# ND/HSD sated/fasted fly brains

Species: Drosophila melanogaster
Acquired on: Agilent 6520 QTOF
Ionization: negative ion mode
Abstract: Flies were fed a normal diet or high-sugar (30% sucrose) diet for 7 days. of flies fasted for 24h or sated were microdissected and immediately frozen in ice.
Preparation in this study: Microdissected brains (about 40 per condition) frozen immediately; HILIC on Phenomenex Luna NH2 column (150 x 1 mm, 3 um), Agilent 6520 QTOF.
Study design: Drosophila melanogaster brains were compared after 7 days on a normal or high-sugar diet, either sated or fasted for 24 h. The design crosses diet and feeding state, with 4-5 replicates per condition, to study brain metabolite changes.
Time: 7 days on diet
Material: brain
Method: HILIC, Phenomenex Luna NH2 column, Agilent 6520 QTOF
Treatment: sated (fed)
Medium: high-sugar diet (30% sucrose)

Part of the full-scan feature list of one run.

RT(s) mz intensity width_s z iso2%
1625 200.002 7.1e2 21 - -
1626 371.868 2.0e3 76 - -
1626 137.937 1.9e3 72 - -
1626 176.932 1.7e3 50 - -
1626 399.863 1.7e3 179 - -
1626 372.863 1.6e3 10 - -
1626 379.909 1.2e3 55 - -
1626 716.756 8.4e2 10 - -
1626 491.797 8.3e2 9 - -
1626 699.795 7.7e2 56 - -
1626 614.784 6.8e2 13 - -
1627 612.786 1.7e3 261 - -
1627 176.047 1.4e3 27 - -
1627 637.786 1.3e3 65 - -
1627 208.070 1.2e3 40 - -
1627 595.799 1.0e3 12 - -
1627 207.002 7.8e2 14 - -
1627 804.768 6.4e2 33 1 -
1628 596.811 1.5e3 72 - -
1628 343.993 7.6e2 8 - -
1629 655.792 1.1e3 154 - -
1629 683.790 1.0e3 103 - -
1629 431.839 8.8e2 7 - -
1629 630.799 8.7e2 6 - -
1629 761.767 8.7e2 53 - -
1630 501.839 1.6e3 78 - -
1630 521.842 6.5e2 10 - -
1630 452.826 6.3e2 16 - -
1631 700.797 1.1e3 28 1 -
1631 416.271 1.1e3 30 - -
1631 621.822 8.9e2 26 - -
1632 315.025 1.6e3 9 - -
1632 314.899 1.1e3 9 - -
1632 550.764 9.3e2 4 - -
1632 459.829 9.1e2 97 - -
1632 252.922 8.7e2 21 - -
1632 381.904 8.1e2 38 - -
1632 141.018 6.4e2 11 - -
1633 134.973 9.3e2 36 - -
1633 211.921 7.0e2 28 - -
1633 235.924 6.5e2 9 - -
1634 330.986 9.0e2 11 - -
1634 177.041 7.8e2 31 - -
1634 708.775 6.9e2 16 - -
1635 354.856 1.8e3 82 - -
1635 537.805 1.2e3 141 - -
1635 174.061 9.8e2 12 - -
1636 477.290 1.2e3 8 - -
1636 317.892 1.0e3 44 - -
1637 499.842 1.9e3 277 - -
1637 212.917 1.4e3 22 - -
1637 295.890 9.3e2 31 - -
1637 550.768 9.1e2 40 - -
1637 152.933 8.7e2 28 - -
1637 94.982 8.3e2 53 - -
1637 320.887 8.3e2 40 - -
1637 492.801 7.3e2 13 - -
1637 247.050 6.9e2 21 - -
1638 293.178 1.3e3 12 - -
1638 208.072 1.1e3 10 - -
1638 551.816 9.9e2 65 - -
1638 253.020 9.6e2 87 - -
1638 380.969 9.0e2 8 - -
1638 168.964 8.1e2 38 - -
1638 444.974 7.6e2 9 - -
1638 256.233 7.1e2 7 - -
1638 177.038 6.6e2 7 - -
1639 520.848 1.9e3 94 - -
1639 186.974 1.8e3 37 - -
1639 254.903 1.1e3 4 - -
1639 209.934 1.0e3 31 - -
1639 285.095 8.6e2 19 - -
1639 595.797 8.3e2 7 - -
1639 340.892 7.9e2 6 - -
1639 915.726 7.8e2 6 - -
1639 227.203 6.8e2 5 - -
1640 281.248 1.8e3 15 - -
1640 208.069 1.2e3 24 - -
1640 215.017 8.3e2 10 - -
1640 915.060 7.9e2 11 - -
1640 249.976 6.7e2 8 - -
1641 114.926 1.5e3 48 - -
1641 925.068 1.3e3 14 - -
1641 283.265 1.1e3 17 - -
1641 379.910 1.1e3 62 - -
1641 431.834 1.0e3 23 - -
1642 233.044 1.1e3 12 - -
1642 461.309 8.1e2 15 - -
1642 491.802 6.3e2 36 - -
1643 934.081 1.0e3 11 - -
1643 617.421 9.6e2 6 - -
1643 643.441 9.5e2 5 - -
1643 295.892 8.4e2 11 - -
1643 925.400 8.0e2 12 - -
1643 780.480 7.7e2 20 - -
1643 116.997 7.1e2 11 - -
1643 434.977 7.0e2 21 - -
1643 196.997 6.8e2 21 - -
1643 914.394 6.6e2 8 - -
1644 174.058 1.3e3 56 - -
